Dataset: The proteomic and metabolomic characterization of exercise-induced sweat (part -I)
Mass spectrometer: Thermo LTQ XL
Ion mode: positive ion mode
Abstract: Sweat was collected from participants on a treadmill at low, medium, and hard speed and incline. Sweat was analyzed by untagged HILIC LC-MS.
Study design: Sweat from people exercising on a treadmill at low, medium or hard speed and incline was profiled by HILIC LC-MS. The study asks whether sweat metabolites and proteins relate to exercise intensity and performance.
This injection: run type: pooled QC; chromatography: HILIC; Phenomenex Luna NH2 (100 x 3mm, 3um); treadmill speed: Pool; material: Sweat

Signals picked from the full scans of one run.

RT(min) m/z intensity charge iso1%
2.84 132.102 6.5e6 - -
2.84 130.050 1.3e5 - -
2.85 139.119 1.1e7 - -
2.85 176.113 9.1e6 - -
2.85 166.086 3.0e6 1 10
2.85 175.110 6.3e5 - -
2.86 120.080 2.0e5 - -
2.86 138.116 4.9e5 - -
2.89 129.104 4.7e5 - -
2.90 133.105 5.1e5 - -
2.93 116.070 1.5e5 - -
2.93 139.050 3.9e5 - -
2.95 427.160 2.1e5 - -
2.96 92.110 9.2e5 - -
2.97 186.869 1.5e5 - -
2.97 74.060 1.5e5 - -
2.98 409.148 1.5e5 - -
3.00 86.096 7.3e5 - -
3.00 186.871 1.3e5 - -
3.02 64.016 2.3e6 - -
3.04 74.060 1.4e5 - -
3.07 105.042 4.5e5 - -
3.08 409.149 1.5e5 - -
3.08 62.060 6.7e5 - -
3.09 186.880 1.4e5 - -
3.14 124.086 1.6e5 - -
3.18 116.070 1.5e5 - -
3.22 186.877 1.4e5 - -
3.23 122.081 1.4e5 - -
3.33 116.070 1.3e5 - -
3.34 122.081 1.4e5 - -
3.35 139.050 2.3e5 - -
3.38 150.058 3.6e5 - -
3.38 155.069 2.9e5 - -
3.38 158.068 2.5e5 - -
3.39 138.048 3.0e5 - -
3.39 109.063 1.7e5 - -
3.39 156.072 5.3e6 - -
3.42 409.152 1.3e5 - -
3.42 186.883 1.5e5 - -
3.43 84.911 1.7e5 - -
3.45 186.865 1.6e5 - -
3.48 87.091 1.3e5 - -
3.53 204.123 1.7e5 - -
3.57 186.880 1.5e5 - -
3.60 206.100 2.7e5 - -
3.63 205.097 2.1e6 - -
3.63 188.070 4.0e5 - -
3.64 409.150 1.3e5 - -
3.64 427.160 2.0e5 - -
3.64 186.859 1.5e5 - -
3.67 118.086 5.3e6 - -
3.67 72.081 4.9e5 - -
3.68 186.887 1.4e5 - -
3.68 119.089 3.0e5 - -
3.69 124.100 4.8e6 - -
3.69 77.091 4.6e5 - -
3.69 117.073 4.2e5 - -
3.71 75.075 2.2e5 - -
3.71 122.084 8.6e6 - -
3.71 116.070 7.3e6 - -
3.71 121.081 2.8e5 - -
3.72 86.096 1.6e5 - -
3.73 70.065 2.1e5 - -
3.87 80.986 1.5e5 - -
3.89 79.990 3.1e7 1 3
3.89 122.924 1.4e6 - -
3.90 206.886 8.5e5 - -
3.90 292.845 2.4e5 - -
3.96 80.986 1.7e5 - -
3.96 290.847 6.7e5 - -
3.99 208.884 2.0e5 - -
3.99 79.982 1.3e5 - -
4.01 186.882 1.3e5 - -
4.02 124.922 2.2e5 - -
4.03 72.080 1.3e5 - -
4.05 186.881 1.5e5 - -
4.08 186.869 1.4e5 - -
4.16 233.078 1.5e5 - -
4.19 268.020 1.9e5 - -
4.20 182.081 1.0e6 - -
4.22 192.108 1.6e6 - -
4.23 124.086 1.3e5 - -
4.33 233.079 1.4e5 - -
4.37 186.875 1.6e5 - -
4.41 186.875 1.5e5 - -
4.44 86.096 1.4e5 - -
4.46 105.042 1.4e5 - -
4.46 74.060 1.7e5 - -
4.56 118.086 9.8e5 - -
4.58 186.879 1.4e5 - -
4.58 174.938 1.8e5 - -
4.58 235.165 1.4e5 - -
4.59 242.925 2.9e5 - -
4.62 64.011 7.3e5 - -
4.63 64.007 2.4e5 - -
4.63 64.024 2.2e5 - -
4.64 228.956 1.7e5 - -
4.66 294.939 3.1e6 - -
4.66 430.913 1.2e6 - -
4.66 363.931 1.9e5 - -
4.67 226.951 1.2e7 - -
4.68 64.016 8.2e7 - -
4.68 105.042 1.6e7 1 5
4.68 362.926 2.5e6 - -
4.68 498.900 5.1e5 - -
4.68 62.060 1.9e5 - -
4.69 65.019 1.9e6 - -
4.70 139.119 1.8e5 - -
4.70 186.884 1.6e5 - -
4.70 90.091 1.5e5 - -
4.70 106.039 1.5e5 - -
4.70 158.964 9.1e6 - -
4.70 90.976 6.0e6 - -
4.70 132.003 1.7e6 - -
4.70 227.955 4.2e5 - -
4.71 64.020 5.9e5 - -
4.71 65.013 3.3e5 - -
4.72 228.956 1.5e5 - -
4.73 159.967 2.7e5 - -
4.76 64.021 3.7e5 - -
4.76 136.982 2.5e5 - -
4.76 64.024 2.5e5 - -
4.77 64.009 2.9e5 - -
4.79 64.028 1.4e5 - -
4.79 64.023 1.5e5 - -
4.79 64.011 2.9e5 - -
4.84 139.119 2.3e5 - -
4.87 64.011 2.5e5 - -
4.88 186.878 1.6e5 - -
4.90 242.925 1.7e5 - -
4.90 115.086 3.5e5 - -
4.90 64.011 1.8e5 - -
4.92 62.060 1.4e5 - -
4.99 81.988 2.1e5 - -
5.01 64.020 2.0e5 - -
5.04 186.880 1.5e5 - -
5.20 132.003 1.7e5 - -
5.25 120.065 3.0e5 - -
5.26 74.060 1.7e5 - -
5.26 125.076 1.3e5 - -
5.35 226.951 1.5e5 - -
5.42 162.112 4.2e5 - -
5.45 94.062 8.3e5 - -
5.45 427.162 1.7e5 - -
5.45 409.149 1.5e5 - -
5.45 134.019 1.5e5 - -
5.46 226.951 1.6e5 - -
5.46 90.055 3.4e6 - -
5.51 90.091 1.3e5 - -
5.56 113.107 1.4e5 - -
5.56 72.081 1.4e5 - -
5.59 186.859 1.3e5 - -
5.61 124.087 1.4e5 - -
5.69 186.878 1.6e5 - -
5.72 81.988 1.5e5 - -
5.73 150.014 2.6e5 - -
5.74 186.873 1.6e5 - -
5.75 132.076 3.0e5 - -
5.78 106.050 1.2e6 - -
5.78 133.060 5.8e5 - -
5.78 177.024 1.6e5 - -
5.80 147.076 3.4e5 - -
5.81 139.119 1.6e5 - -
5.84 195.122 1.6e5 - -
5.86 247.140 2.1e5 - -
5.89 72.080 1.4e5 - -
5.89 65.019 1.3e5 - -
5.91 81.988 1.8e5 - -
5.92 76.039 6.8e5 - -
5.92 186.876 1.6e5 - -
6.01 186.875 1.6e5 - -
6.01 139.118 1.7e5 - -
6.02 115.086 1.3e5 - -
6.03 116.070 1.9e5 - -
6.04 86.096 1.3e5 - -
6.06 267.108 2.7e5 - -
6.06 72.081 1.5e5 - -
6.07 75.100 1.5e5 - -
6.14 90.091 1.5e5 - -
6.17 72.081 1.4e5 - -
6.17 186.887 1.3e5 - -
6.18 124.087 1.4e5 - -
6.20 186.870 2.0e5 - -
6.21 90.091 1.8e5 - -
6.23 76.039 1.3e5 - -
6.23 75.100 1.6e5 - -
6.27 195.122 1.9e5 - -
6.29 198.085 5.0e5 - -
6.30 90.091 1.6e5 - -
6.30 115.086 1.5e5 - -
6.31 176.103 1.2e7 1 6
6.31 159.076 2.2e6 - -
6.31 351.199 1.3e5 - -
6.34 87.091 2.4e5 - -
6.34 139.119 1.4e5 - -
6.38 72.081 1.4e5 - -
6.43 90.091 1.3e5 - -
6.43 139.119 1.5e5 - -
6.44 168.076 2.4e5 - -
6.44 124.086 1.6e5 - -
6.44 148.060 3.4e6 1 5
6.44 154.074 3.0e6 - -
6.44 136.063 1.6e5 - -
6.44 130.050 1.4e5 - -
6.46 75.100 1.7e5 - -
6.50 156.077 6.5e6 1 7
6.50 72.080 1.6e5 - -
6.51 115.086 1.5e5 - -
6.51 110.071 1.9e5 - -
6.51 165.088 2.5e6 - -
6.53 124.087 1.5e5 - -
6.56 116.070 1.9e5 - -
6.59 134.044 3.3e5 - -
6.59 186.864 1.8e5 - -
6.59 139.055 3.7e5 - -
6.62 139.119 1.3e5 - -
6.68 186.881 1.6e5 - -
6.69 75.100 1.9e5 - -
6.69 249.108 1.5e5 - -
6.69 90.091 1.6e5 - -
6.73 90.055 1.7e5 - -
6.78 124.086 1.5e5 - -
6.81 205.082 2.2e5 - -
6.82 75.100 1.7e5 - -
6.84 90.091 1.5e5 - -
6.85 72.081 1.9e5 - -
6.86 139.119 1.4e5 - -
6.90 90.055 1.9e5 - -
6.93 156.076 1.3e5 - -
6.94 116.070 2.2e5 - -
6.96 90.091 1.7e5 - -
7.02 186.871 1.8e5 - -
7.03 75.100 2.0e5 - -
7.05 139.119 1.4e5 - -
7.06 72.080 1.5e5 - -
7.07 90.091 1.7e5 - -
7.09 87.091 2.1e5 - -
7.11 90.091 1.4e5 - -
7.15 86.096 1.6e5 - -
7.19 124.087 1.6e5 - -
7.20 87.091 1.6e5 - -
7.21 184.122 2.7e5 - -
7.21 116.070 2.0e5 - -
7.21 185.127 6.3e6 - -
7.21 175.119 5.8e6 1 7
7.21 359.237 3.0e5 - -
7.23 249.045 1.0e6 - -
7.25 90.091 1.9e5 - -
7.28 75.100 1.3e5 - -
7.32 186.886 1.6e5 - -
7.33 139.119 1.3e5 - -
7.35 175.119 3.7e5 - -
7.36 185.127 3.9e5 - -
7.36 155.127 6.3e6 - -
7.36 154.124 2.4e5 - -
7.36 137.103 6.2e5 - -
7.36 130.086 4.0e5 - -
7.36 79.989 8.1e5 - -
7.37 147.112 3.2e6 1 7
7.39 75.100 1.4e5 - -
7.39 139.118 1.7e5 - -
7.39 124.087 1.3e5 - -
7.42 83.060 1.5e5 - -
7.43 133.097 7.3e6 1 5
7.43 115.086 1.1e6 - -
7.43 116.070 9.8e5 - -
7.44 285.119 2.7e5 - -
7.44 70.065 1.9e5 - -
7.44 156.077 2.7e5 - -
7.45 124.087 1.4e5 - -
7.45 75.100 1.5e5 - -
7.49 186.870 1.9e5 - -
7.54 86.096 1.4e5 - -
7.54 124.086 1.4e5 - -
7.56 75.100 1.5e5 - -
7.61 75.100 1.8e5 - -
7.62 72.081 1.9e5 - -
7.63 87.091 2.0e5 - -
7.67 72.081 1.6e5 - -
7.72 70.065 1.3e5 - -
7.74 105.042 4.7e5 - -
7.75 75.100 1.6e5 - -
7.77 186.860 1.7e5 - -
7.78 86.096 1.6e5 - -
7.78 124.086 1.5e5 - -
7.84 124.086 1.4e5 - -
7.87 186.867 1.7e5 - -
7.92 75.100 1.8e5 - -
7.94 115.086 1.8e5 - -
7.94 195.122 2.6e5 - -
7.97 87.091 2.2e5 - -
7.98 186.860 1.7e5 - -
7.99 116.070 2.1e5 - -
8.00 186.884 1.7e5 - -
8.00 115.086 1.9e5 - -
8.02 116.070 1.6e5 - -
8.03 186.881 1.8e5 - -
8.06 90.091 1.7e5 - -
8.08 115.086 1.8e5 - -
8.11 90.091 1.7e5 - -
8.11 86.096 1.6e5 - -
8.13 124.087 1.3e5 - -
8.14 116.070 2.0e5 - -
8.15 151.035 2.4e6 1 12
8.16 110.008 2.7e5 - -
8.16 186.862 2.0e5 - -
8.21 186.867 1.7e5 - -
8.23 75.100 2.0e5 - -
8.25 90.091 1.5e5 - -
8.27 152.036 1.7e5 - -
8.28 186.863 1.7e5 - -
8.28 90.055 2.5e5 - -
8.31 124.087 1.5e5 - -
8.34 116.070 1.4e5 - -
8.39 86.096 1.4e5 - -
8.39 116.070 1.5e5 - -
8.39 90.091 1.4e5 - -
8.41 124.087 1.4e5 - -
8.42 75.100 2.4e5 - -
8.43 186.876 1.9e5 - -
8.52 116.070 1.9e5 - -
8.57 72.081 1.6e5 - -
8.59 74.060 2.9e5 - -
8.67 90.091 1.6e5 - -
8.68 75.100 2.0e5 - -
8.69 186.866 2.1e5 - -
8.69 86.096 1.6e5 - -
8.74 72.080 1.4e5 - -
8.81 86.096 1.5e5 - -
8.83 186.861 2.4e5 - -
8.83 75.100 1.8e5 - -
8.88 186.885 2.2e5 - -
8.91 116.070 1.6e5 - -
8.93 90.091 1.5e5 - -
8.95 75.100 1.4e5 - -
8.96 186.887 2.0e5 - -
8.99 186.880 1.8e5 - -
9.03 90.055 2.4e5 - -
9.04 186.858 2.0e5 - -
9.04 116.070 1.7e5 - -
9.06 186.876 1.7e5 - -
9.10 116.070 1.6e5 - -
9.11 75.100 1.5e5 - -
9.12 90.091 1.3e5 - -
9.14 90.091 1.8e5 - -
9.14 86.096 1.5e5 - -
9.16 87.091 2.0e5 - -
9.16 116.070 1.6e5 - -
9.21 116.070 1.7e5 - -
9.30 186.878 2.0e5 - -
9.31 116.070 1.6e5 - -
9.34 87.092 2.2e5 - -
9.34 75.100 1.8e5 - -
9.34 186.890 1.7e5 - -
9.39 116.070 1.9e5 - -
9.40 90.055 2.2e5 - -
9.45 90.055 2.1e5 - -
9.46 86.096 1.5e5 - -
9.47 75.099 1.8e5 - -
9.47 87.091 2.5e5 - -
9.47 186.860 2.0e5 - -
9.51 186.873 1.7e5 - -
9.54 90.091 1.7e5 - -
9.54 186.882 2.3e5 - -
9.60 87.091 1.9e5 - -
9.63 73.076 1.4e5 - -
9.68 87.091 1.8e5 - -
9.73 75.100 1.9e5 - -
9.74 87.091 1.6e5 - -
9.84 116.070 1.5e5 - -
9.84 75.099 1.5e5 - -
9.89 87.091 1.9e5 - -
9.90 88.075 5.1e5 - -
9.97 87.091 2.2e5 - -
9.98 75.099 1.8e5 - -
10.00 116.070 1.6e5 - -
10.00 74.096 3.8e6 - -
10.00 186.873 2.6e5 - -
10.09 186.874 2.2e5 - -
10.10 90.091 1.5e5 - -
10.14 132.102 1.7e6 - -
10.14 90.055 8.1e5 - -
10.14 139.118 1.7e5 - -
10.16 195.122 2.5e5 - -
10.18 86.096 1.5e5 - -
10.18 116.070 5.6e5 - -
10.20 75.100 1.8e5 - -
10.24 75.100 1.8e5 - -
10.25 86.096 1.7e5 - -
10.27 186.885 1.9e5 - -
10.30 75.099 1.4e5 - -
10.32 186.892 2.1e5 - -
10.34 70.065 1.7e5 - -
10.35 195.122 2.4e5 - -
10.47 100.112 8.5e5 - -
10.51 186.870 2.3e5 - -
10.51 86.096 1.6e5 - -
10.55 86.096 1.6e5 - -
10.57 74.060 3.3e5 - -
